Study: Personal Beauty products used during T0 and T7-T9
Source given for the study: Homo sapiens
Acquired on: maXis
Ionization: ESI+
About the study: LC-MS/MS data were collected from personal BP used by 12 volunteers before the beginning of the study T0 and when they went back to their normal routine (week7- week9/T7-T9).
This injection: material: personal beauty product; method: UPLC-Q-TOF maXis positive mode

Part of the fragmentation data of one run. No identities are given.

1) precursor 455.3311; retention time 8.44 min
* (78.870 | 662)
* (165.123 | 973)
* (168.032 | 953)
* (181.052 | 1129)
* (185.081 | 1031)
* (190.901 | 720)
* (216.919 | 409)
* (221.153 | 1089)
* (243.847 | 720)
* (272.820 | 564)
* (300.810 | 564)
* (303.827 | 681)
* (310.244 | 1031)
* (346.788 | 778)
* (352.359 | 1089)
* (387.245 | 817)
* (390.040 | 564)
* (395.777 | 564)
* (407.851 | 584)
* (410.836 | 720)
* (413.277 | 934)
* (413.734 | 934)
* (430.735 | 486)
* (452.520 | 292)
* (453.341 | 759)
* (453.518 | 428)
* (453.556 | 778)
* (455.335 | 10000)

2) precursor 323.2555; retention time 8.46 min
* (107.036 | 1365)
* (160.109 | 917)
* (175.953 | 1088)
* (181.949 | 959)
* (182.895 | 1215)
* (185.888 | 981)
* (247.875 | 938)
* (260.145 | 1322)
* (261.892 | 1365)
* (279.911 | 1066)
* (299.890 | 768)
* (316.228 | 1259)
* (321.097 | 1088)
* (323.258 | 10000)

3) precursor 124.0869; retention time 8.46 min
* (123.051 | 2328)
* (123.088 | 1680)
* (123.113 | 2061)
* (123.882 | 649)
* (123.966 | 1870)
* (124.037 | 2328)
* (124.086 | 10000)
* (124.112 | 3359)

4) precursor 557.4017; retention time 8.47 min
* (87.045 | 2568)
* (190.895 | 1317)
* (218.847 | 1182)
* (226.022 | 1182)
* (243.841 | 1115)
* (284.816 | 1621)
* (333.309 | 1418)
* (352.310 | 1418)
* (358.137 | 1588)
* (359.297 | 1993)
* (360.292 | 1182)
* (367.905 | 1959)
* (377.214 | 2263)
* (439.238 | 1588)
* (440.247 | 1115)
* (442.260 | 1757)
* (478.232 | 1216)
* (498.652 | 1081)
* (499.185 | 1520)
* (515.059 | 1149)
* (515.294 | 1014)
* (538.432 | 1621)
* (541.396 | 1115)
* (554.422 | 1250)
* (554.455 | 1149)
* (555.433 | 2095)
* (555.490 | 1047)
* (557.399 | 10000)

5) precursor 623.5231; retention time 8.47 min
* (124.875 | 1089)
* (133.085 | 826)
* (158.974 | 1290)
* (184.179 | 806)
* (245.150 | 948)
* (253.126 | 1331)
* (260.835 | 806)
* (284.826 | 968)
* (297.241 | 887)
* (315.162 | 1089)
* (318.119 | 1230)
* (323.188 | 685)
* (323.256 | 10000)
* (323.303 | 1331)
* (323.710 | 1230)
* (324.263 | 1613)
* (348.812 | 1049)
* (353.300 | 948)
* (356.953 | 1190)
* (383.939 | 685)
* (397.297 | 1129)
* (439.247 | 766)
* (457.230 | 988)
* (546.414 | 867)
* (558.074 | 948)
* (588.362 | 1109)
* (597.695 | 1371)
* (622.015 | 907)

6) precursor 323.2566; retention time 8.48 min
* (101.061 | 1593)
* (115.074 | 1327)
* (137.085 | 1947)
* (165.159 | 1387)
* (180.876 | 1976)
* (183.096 | 1593)
* (184.884 | 1799)
* (215.893 | 1652)
* (242.895 | 1475)
* (243.742 | 620)
* (254.206 | 1770)
* (261.898 | 1799)
* (279.909 | 1416)
* (285.289 | 2006)
* (307.330 | 1416)
* (308.324 | 1151)
* (321.186 | 885)
* (323.257 | 10000)

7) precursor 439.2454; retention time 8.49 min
* (113.131 | 2377)
* (139.052 | 1793)
* (142.937 | 5425)
* (148.921 | 2018)
* (156.977 | 1659)
* (159.174 | 986)
* (159.205 | 673)
* (235.895 | 2422)
* (239.142 | 2018)
* (247.853 | 2512)
* (255.126 | 2781)
* (261.172 | 3408)
* (280.331 | 2063)
* (284.813 | 1704)
* (288.870 | 1525)
* (325.254 | 1973)
* (334.937 | 2512)
* (346.786 | 1749)
* (356.277 | 1211)
* (367.871 | 1704)
* (398.761 | 2825)
* (399.265 | 2690)
* (415.248 | 2152)
* (420.371 | 1300)
* (423.340 | 2152)
* (434.846 | 2332)
* (437.478 | 1256)
* (439.249 | 10000)

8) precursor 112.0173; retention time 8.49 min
* (90.981 | 2949)
* (97.008 | 8462)
* (98.011 | 7437)
* (100.011 | 7051)
* (107.006 | 8203)
* (110.010 | 10000)

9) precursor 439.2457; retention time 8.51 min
* (80.947 | 1490)
* (152.941 | 1964)
* (160.950 | 1418)
* (181.079 | 1055)
* (226.133 | 1490)
* (240.019 | 1345)
* (245.072 | 2036)
* (257.251 | 1964)
* (280.964 | 1564)
* (284.685 | 2218)
* (284.809 | 1637)
* (306.039 | 1091)
* (316.794 | 1127)
* (353.943 | 800)
* (371.158 | 1927)
* (375.117 | 1055)
* (383.227 | 1600)
* (387.124 | 2510)
* (400.152 | 2218)
* (401.027 | 1273)
* (437.199 | 1964)
* (437.320 | 1818)
* (437.370 | 1854)
* (437.441 | 1709)
* (439.244 | 10000)

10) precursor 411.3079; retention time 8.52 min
* (169.194 | 2363)
* (250.794 | 2236)
* (255.787 | 2405)
* (264.030 | 1730)
* (307.107 | 2194)
* (311.295 | 2489)
* (315.331 | 2532)
* (329.188 | 1941)
* (332.348 | 1730)
* (364.307 | 1097)
* (365.382 | 1350)
* (409.209 | 1772)
* (409.286 | 2152)
* (411.312 | 10000)

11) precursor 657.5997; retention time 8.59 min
* (89.055 | 5259)
* (125.133 | 6665)
* (168.038 | 4744)
* (206.115 | 6797)
* (240.858 | 5127)
* (265.171 | 6924)
* (267.266 | 8848)
* (280.095 | 5513)
* (282.325 | 4744)
* (311.284 | 4231)
* (316.306 | 8076)
* (329.309 | 10000)
* (329.382 | 7178)
* (330.244 | 6538)
* (330.310 | 6665)
* (333.131 | 4231)
* (352.281 | 6152)
* (387.742 | 3975)
* (486.137 | 4744)
* (492.249 | 8716)
* (493.202 | 4744)
* (547.269 | 4102)
* (555.344 | 6025)
* (576.397 | 7563)
* (576.449 | 7822)
* (609.382 | 6025)
* (639.464 | 3975)
* (655.270 | 5127)

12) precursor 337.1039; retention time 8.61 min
* (151.093 | 3099)
* (156.982 | 6300)
* (190.903 | 4200)
* (249.119 | 3700)
* (295.171 | 7299)
* (311.127 | 2500)
* (314.812 | 2999)
* (316.147 | 3998)
* (337.103 | 10000)

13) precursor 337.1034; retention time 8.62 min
* (168.043 | 3389)
* (188.906 | 2034)
* (254.136 | 1130)
* (257.143 | 678)
* (266.188 | 2034)
* (277.128 | 791)
* (280.827 | 2485)
* (294.195 | 565)
* (295.916 | 2317)
* (316.391 | 2034)
* (319.276 | 2881)
* (320.289 | 2429)
* (324.981 | 4011)
* (329.971 | 3447)
* (332.826 | 2373)
* (334.337 | 1582)
* (335.148 | 2429)
* (335.177 | 2993)
* (337.104 | 10000)

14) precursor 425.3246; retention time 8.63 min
* (136.954 | 1394)
* (160.121 | 1951)
* (168.918 | 1986)
* (182.903 | 1115)
* (184.895 | 1394)
* (238.098 | 1150)
* (242.849 | 975)
* (252.876 | 2751)
* (254.891 | 1742)
* (267.894 | 2091)
* (285.813 | 2091)
* (295.175 | 2091)
* (301.210 | 1533)
* (310.832 | 2056)
* (312.823 | 1359)
* (313.174 | 1812)
* (322.299 | 1847)
* (324.338 | 2091)
* (325.332 | 1672)
* (326.273 | 2195)
* (354.209 | 1046)
* (369.249 | 1881)
* (372.215 | 1150)
* (377.222 | 1464)
* (406.255 | 1917)
* (408.325 | 1917)
* (423.405 | 1150)
* (425.326 | 10000)

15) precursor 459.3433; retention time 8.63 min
* (99.118 | 1368)
* (113.131 | 1045)
* (178.881 | 1169)
* (185.886 | 945)
* (215.103 | 10000)
* (216.116 | 1169)
* (219.998 | 1020)
* (229.831 | 970)
* (233.106 | 1343)
* (234.122 | 2686)
* (271.128 | 1567)
* (274.174 | 796)
* (276.788 | 1343)
* (281.131 | 1119)
* (284.816 | 1467)
* (303.155 | 696)
* (311.292 | 3906)
* (322.934 | 846)
* (324.788 | 1169)
* (350.347 | 970)
* (381.349 | 746)
* (393.699 | 970)
* (394.836 | 970)
* (402.266 | 1119)
* (403.299 | 1268)
* (440.310 | 1194)
* (457.314 | 1194)
* (457.363 | 1144)

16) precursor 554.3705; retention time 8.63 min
* (89.076 | 4756)
* (95.008 | 4826)
* (115.965 | 3846)
* (236.133 | 2796)
* (250.086 | 3637)
* (254.133 | 3637)
* (276.867 | 2937)
* (292.143 | 3217)
* (314.178 | 3426)
* (327.200 | 3287)
* (353.289 | 3008)
* (355.092 | 3358)
* (360.296 | 3567)
* (364.231 | 4055)
* (373.205 | 3358)
* (390.236 | 3217)
* (404.266 | 2796)
* (419.695 | 3776)
* (438.380 | 2937)
* (438.893 | 3075)
* (508.771 | 4055)
* (509.906 | 3217)
* (513.621 | 3426)
* (527.993 | 3146)
* (528.477 | 3287)
* (538.012 | 4615)
* (538.137 | 4197)
* (554.363 | 10000)

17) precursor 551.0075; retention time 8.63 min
* (91.078 | 3784)
* (114.093 | 2864)
* (133.092 | 3188)
* (195.974 | 3567)
* (215.128 | 3081)
* (218.080 | 2864)
* (243.159 | 3838)
* (254.136 | 3135)
* (271.076 | 2542)
* (350.857 | 2756)
* (384.188 | 3188)
* (390.243 | 2324)
* (407.731 | 3135)
* (413.847 | 4109)
* (424.314 | 2595)
* (480.839 | 2378)
* (500.714 | 2703)
* (528.517 | 2433)
* (528.952 | 3838)
* (528.983 | 3945)
* (530.000 | 2810)
* (536.995 | 10000)
* (537.519 | 3838)
* (538.533 | 2324)
* (540.514 | 5298)
* (543.373 | 2810)
* (543.875 | 2378)
* (549.005 | 3352)

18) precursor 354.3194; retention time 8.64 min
* (113.131 | 2369)
* (117.072 | 2169)
* (118.076 | 2369)
* (127.151 | 1807)
* (131.091 | 4939)
* (132.094 | 4739)
* (178.092 | 1687)
* (189.984 | 1927)
* (190.901 | 2410)
* (226.954 | 1768)
* (256.783 | 1887)
* (273.283 | 2529)
* (281.184 | 1687)
* (285.833 | 1647)
* (293.207 | 2490)
* (294.284 | 1847)
* (295.275 | 2529)
* (296.142 | 2410)
* (313.291 | 2810)
* (314.287 | 2169)
* (315.296 | 2732)
* (331.302 | 10000)
* (332.305 | 4539)
* (333.294 | 2249)
* (337.667 | 1647)
* (347.792 | 2450)
* (349.311 | 2249)
* (354.319 | 5381)

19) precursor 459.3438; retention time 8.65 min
* (107.968 | 2374)
* (111.039 | 2441)
* (158.966 | 1438)
* (168.035 | 1605)
* (172.074 | 1405)
* (184.890 | 1873)
* (196.913 | 1840)
* (215.104 | 10000)
* (216.104 | 2074)
* (216.126 | 2107)
* (217.104 | 1639)
* (226.928 | 2140)
* (233.116 | 2710)
* (272.177 | 1305)
* (274.148 | 1940)
* (277.933 | 1940)
* (281.134 | 1204)
* (291.060 | 1438)
* (303.155 | 3345)
* (303.183 | 1538)
* (312.766 | 1639)
* (378.219 | 1505)
* (381.332 | 2040)
* (402.283 | 3076)
* (403.299 | 1705)
* (419.080 | 1204)
* (456.338 | 1472)
* (457.337 | 2842)

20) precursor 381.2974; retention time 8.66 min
* (133.101 | 2008)
* (160.988 | 1855)
* (169.065 | 1666)
* (188.006 | 1780)
* (210.967 | 2424)
* (235.168 | 1326)
* (309.162 | 1591)
* (334.300 | 1439)
* (338.709 | 682)
* (339.965 | 417)
* (359.888 | 1250)
* (363.306 | 2008)
* (365.271 | 2084)
* (367.273 | 2084)
* (381.299 | 10000)

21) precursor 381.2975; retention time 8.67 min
* (113.131 | 1266)
* (129.903 | 1438)
* (143.958 | 729)
* (162.903 | 1052)
* (176.993 | 258)
* (200.095 | 1116)
* (200.861 | 1481)
* (254.881 | 794)
* (296.864 | 1030)
* (328.805 | 1030)
* (340.273 | 687)
* (359.183 | 1395)
* (379.304 | 300)
* (381.297 | 10000)

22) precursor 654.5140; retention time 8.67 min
* (184.889 | 8185)
* (190.898 | 6731)
* (191.904 | 10000)
* (226.874 | 9273)
* (245.115 | 9093)
* (273.947 | 8185)
* (275.149 | 6911)
* (284.829 | 6181)
* (313.280 | 9453)
* (315.387 | 7091)
* (317.215 | 9453)
* (346.007 | 6181)
* (350.805 | 6544)
* (353.289 | 7819)
* (392.773 | 7999)
* (413.252 | 6731)
* (424.740 | 8546)
* (443.247 | 6544)
* (484.280 | 8726)
* (554.730 | 9820)
* (564.588 | 8726)
* (588.757 | 7272)
* (591.853 | 7458)
* (606.804 | 6911)
* (611.504 | 8726)
* (616.622 | 6544)
* (651.429 | 8365)
* (651.743 | 8185)

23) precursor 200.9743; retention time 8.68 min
* (109.053 | 6050)
* (117.979 | 6312)
* (137.957 | 6971)
* (159.942 | 7496)
* (161.976 | 6446)
* (162.127 | 4733)
* (177.960 | 9079)
* (178.021 | 6575)
* (181.987 | 8417)
* (182.968 | 4604)
* (183.969 | 10000)
* (185.154 | 6708)

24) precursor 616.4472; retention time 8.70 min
* (90.977 | 5855)
* (169.042 | 7712)
* (221.922 | 6712)
* (226.955 | 6996)
* (228.086 | 5142)
* (235.153 | 7854)
* (241.871 | 4855)
* (260.860 | 5142)
* (277.214 | 6854)
* (277.943 | 4571)
* (278.822 | 4427)
* (281.134 | 4855)
* (294.946 | 6712)
* (301.141 | 7144)
* (346.799 | 4713)
* (355.407 | 5429)
* (357.201 | 9427)
* (375.779 | 4713)
* (413.261 | 7428)
* (436.904 | 6854)
* (462.837 | 6144)
* (483.279 | 9427)
* (518.389 | 4427)
* (548.637 | 5855)
* (582.791 | 6854)
* (609.844 | 5142)
* (613.324 | 5000)
* (616.443 | 10000)

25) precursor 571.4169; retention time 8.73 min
* (115.965 | 330)
* (153.049 | 393)
* (161.084 | 386)
* (168.038 | 463)
* (178.918 | 287)
* (188.022 | 287)
* (203.005 | 421)
* (235.922 | 414)
* (242.839 | 280)
* (315.289 | 428)
* (320.282 | 400)
* (384.808 | 337)
* (386.748 | 428)
* (394.457 | 372)
* (403.367 | 393)
* (413.259 | 273)
* (414.782 | 358)
* (482.750 | 287)
* (505.789 | 358)
* (513.377 | 435)
* (523.949 | 330)
* (527.984 | 407)
* (528.070 | 323)
* (537.001 | 316)
* (537.989 | 400)
* (568.452 | 294)
* (569.470 | 379)
* (571.418 | 10000)

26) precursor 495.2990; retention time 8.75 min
* (158.967 | 772)
* (177.117 | 634)
* (189.108 | 386)
* (190.911 | 406)
* (250.067 | 337)
* (252.879 | 396)
* (257.969 | 485)
* (279.739 | 535)
* (283.964 | 693)
* (306.125 | 347)
* (310.832 | 544)
* (357.140 | 475)
* (357.272 | 604)
* (378.319 | 396)
* (391.336 | 485)
* (413.321 | 584)
* (431.766 | 446)
* (433.097 | 386)
* (437.831 | 455)
* (446.668 | 584)
* (446.731 | 287)
* (465.775 | 327)
* (475.341 | 594)
* (479.271 | 475)
* (479.375 | 406)
* (493.237 | 396)
* (493.353 | 1298)
* (495.300 | 10000)

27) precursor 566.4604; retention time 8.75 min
* (96.919 | 2871)
* (117.091 | 2228)
* (140.073 | 2327)
* (163.093 | 2625)
* (177.112 | 3118)
* (186.890 | 2426)
* (252.866 | 2278)
* (257.142 | 2278)
* (261.005 | 2079)
* (266.136 | 2426)
* (274.144 | 2327)
* (282.285 | 2278)
* (348.198 | 3169)
* (349.298 | 2129)
* (373.105 | 2920)
* (373.336 | 2079)
* (404.269 | 2228)
* (405.257 | 2278)
* (405.361 | 2079)
* (475.253 | 2129)
* (484.302 | 2722)
* (495.292 | 2625)
* (496.303 | 2426)
* (519.797 | 2129)
* (533.438 | 2129)
* (550.352 | 2030)
* (564.361 | 3169)
* (566.465 | 10000)

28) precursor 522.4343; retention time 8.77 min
* (87.044 | 10000)
* (88.870 | 1293)
* (89.063 | 1451)
* (131.069 | 1133)
* (133.084 | 1113)
* (175.094 | 1213)
* (208.910 | 1730)
* (210.984 | 895)
* (211.042 | 1153)
* (225.266 | 1113)
* (226.951 | 1093)
* (239.148 | 994)
* (253.879 | 1014)
* (281.162 | 1173)
* (313.315 | 855)
* (314.315 | 2524)
* (333.000 | 1173)
* (352.389 | 934)
* (381.334 | 914)
* (383.331 | 1372)
* (384.769 | 855)
* (407.172 | 1213)
* (446.017 | 1213)
* (456.992 | 875)
* (479.396 | 1133)
* (492.129 | 895)
* (505.412 | 1710)
* (522.435 | 9482)

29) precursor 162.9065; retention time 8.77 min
* (118.154 | 1194)
* (118.964 | 8505)
* (136.083 | 6564)
* (137.975 | 8505)
* (153.884 | 10000)
* (162.906 | 5819)

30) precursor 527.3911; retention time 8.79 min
* (163.909 | 421)
* (190.900 | 486)
* (210.912 | 442)
* (241.030 | 518)
* (242.291 | 453)
* (246.062 | 604)
* (256.967 | 777)
* (297.841 | 453)
* (339.239 | 539)
* (341.899 | 432)
* (347.787 | 367)
* (358.065 | 701)
* (369.336 | 475)
* (379.050 | 345)
* (384.733 | 388)
* (390.785 | 367)
* (411.762 | 388)
* (431.762 | 572)
* (438.900 | 539)
* (444.721 | 442)
* (447.282 | 378)
* (481.384 | 442)
* (483.270 | 442)
* (509.412 | 669)
* (519.086 | 410)
* (524.432 | 723)
* (525.228 | 507)
* (527.389 | 10000)
